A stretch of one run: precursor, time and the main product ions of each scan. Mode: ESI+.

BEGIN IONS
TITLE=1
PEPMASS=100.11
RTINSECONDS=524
55.055 560
56.966 345
59.061 999
71.953 183
83.086 944
100.113 276
END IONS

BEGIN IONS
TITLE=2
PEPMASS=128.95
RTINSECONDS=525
55.055 141
62.983 999
70.066 597
88.077 139
92.098 137
END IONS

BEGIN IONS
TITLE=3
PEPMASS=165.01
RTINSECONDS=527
62.983 76
88.107 290
101.009 60
119.020 322
120.103 41
124.025 87
137.030 96
142.035 999
143.036 72
148.127 245
160.046 179
END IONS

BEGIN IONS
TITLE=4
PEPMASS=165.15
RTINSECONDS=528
62.983 84
88.107 416
101.009 58
119.020 363
120.020 52
120.103 55
124.025 106
137.030 97
142.035 999
143.036 140
148.127 390
160.046 179
161.048 34
END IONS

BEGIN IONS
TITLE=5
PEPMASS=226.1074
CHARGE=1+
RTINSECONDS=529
60.045 999
62.983 37
90.056 107
107.050 31
114.961 32
226.108 182
END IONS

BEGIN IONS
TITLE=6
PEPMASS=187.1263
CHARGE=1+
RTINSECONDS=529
83.087 161
88.022 999
98.976 25
104.993 516
105.049 47
116.858 20
123.038 22
142.069 33
187.127 887
END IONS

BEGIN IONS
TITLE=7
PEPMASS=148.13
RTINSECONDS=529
65.040 40
85.076 21
88.107 999
89.110 30
93.035 22
102.092 47
105.034 23
121.029 642
148.127 675
END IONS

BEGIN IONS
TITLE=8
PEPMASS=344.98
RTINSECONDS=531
78.994 25
104.993 679
114.057 32
262.982 999
275.069 30
END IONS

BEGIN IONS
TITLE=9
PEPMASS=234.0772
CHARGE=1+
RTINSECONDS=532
88.023 34
112.074 252
144.994 999
177.885 24
234.078 683
END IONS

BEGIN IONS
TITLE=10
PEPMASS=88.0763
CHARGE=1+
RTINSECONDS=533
70.066 272
72.045 37
72.082 324
88.077 999
END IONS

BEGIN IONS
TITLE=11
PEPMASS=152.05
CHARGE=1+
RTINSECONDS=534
58.066 148
59.074 213
134.005 19
152.048 999
END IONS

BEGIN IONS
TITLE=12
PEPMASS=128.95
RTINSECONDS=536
55.055 227
62.983 728
70.066 999
76.016 119
120.997 139
END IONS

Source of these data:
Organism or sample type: Sphingomonas_sp
MS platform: Q Exactive
Preparation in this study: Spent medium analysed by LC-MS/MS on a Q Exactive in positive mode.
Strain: URHD0057
Treatment: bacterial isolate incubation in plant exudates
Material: spent medium
Method: Q Exactive, positive mode, LC-MS/MS
Data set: Avena isolates exudates uptake
